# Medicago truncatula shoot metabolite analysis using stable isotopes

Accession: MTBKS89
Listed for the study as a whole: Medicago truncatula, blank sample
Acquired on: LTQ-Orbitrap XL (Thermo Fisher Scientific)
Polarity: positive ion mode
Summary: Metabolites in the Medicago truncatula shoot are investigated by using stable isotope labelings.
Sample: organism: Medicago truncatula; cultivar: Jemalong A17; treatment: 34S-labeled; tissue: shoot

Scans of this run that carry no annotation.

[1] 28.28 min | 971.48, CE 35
mass/charge|Relative
313.06|188
408.44|225
417.92|263
633.72|172
698.03|125
710.41|418
758.11|279
765.42|580
776.43|374
802.41|214
810.53|183
829.38|403
843.22|126
896.33|161
919.21|168
928.30|1000
940.11|581
954.52|539

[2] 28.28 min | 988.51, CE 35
mass/charge|Relative
371.42|194
551.46|507
561.38|207
619.29|349
647.37|256
719.33|284
794.59|337
826.27|249
828.51|367
841.46|264
859.81|377
884.46|199
934.04|302
941.79|266
944.47|795
952.31|282
956.49|1000
970.55|472

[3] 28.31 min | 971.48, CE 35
mass/charge|Relative
389.42|109
533.42|215
582.44|106
694.53|108
709.50|163
733.79|142
764.51|101
777.06|184
803.60|137
815.37|109
839.78|252
847.10|110
853.06|110
885.77|182
911.96|97
919.62|110
927.49|1000
935.51|109

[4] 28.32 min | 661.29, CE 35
mass/charge|Relative
399.25|75
538.35|497
539.21|208
597.22|83
611.29|14
629.21|1000
643.42|52

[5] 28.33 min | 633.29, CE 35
mass/charge|Relative
287.22|23
460.32|88
478.23|42
503.26|12
510.26|483
511.20|11
557.08|10
583.20|19
589.47|34
601.24|1000
615.39|39

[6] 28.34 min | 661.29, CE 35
mass/charge|Relative
399.33|58
400.43|13
538.33|801
539.23|315
540.22|40
597.29|118
598.28|15
629.19|1000
630.35|112
643.29|24

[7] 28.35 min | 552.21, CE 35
mass/charge|Relative
189.14|12
203.17|24
263.22|12
295.28|141
327.23|1000
357.26|15
429.37|20
430.30|29
520.27|119

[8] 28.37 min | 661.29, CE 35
mass/charge|Relative
399.26|43
400.30|56
538.49|177
539.40|508
540.30|199
541.34|13
598.31|95
630.27|1000
644.34|15

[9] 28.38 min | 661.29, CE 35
mass/charge|Relative
399.26|50
400.38|12
538.31|827
539.22|315
540.12|46
597.25|114
598.32|12
629.24|1000
630.22|138

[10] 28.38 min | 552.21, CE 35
mass/charge|Relative
189.24|12
203.18|26
263.24|14
295.23|134
327.17|1000
429.23|13
430.23|16
520.33|69

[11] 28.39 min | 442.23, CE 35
mass/charge|Relative
142.95|55
176.91|81
201.08|154
231.04|157
247.11|268
248.93|649
275.28|142
276.02|311
294.08|132
299.19|84
317.11|282
333.10|127
334.95|62
350.89|1000
354.08|147
368.31|115
369.08|352
424.71|112

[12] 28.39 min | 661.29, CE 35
mass/charge|Relative
399.26|59
400.28|75
490.28|14
538.41|173
539.30|491
540.16|225
597.71|21
598.39|66
612.40|12
630.20|1000
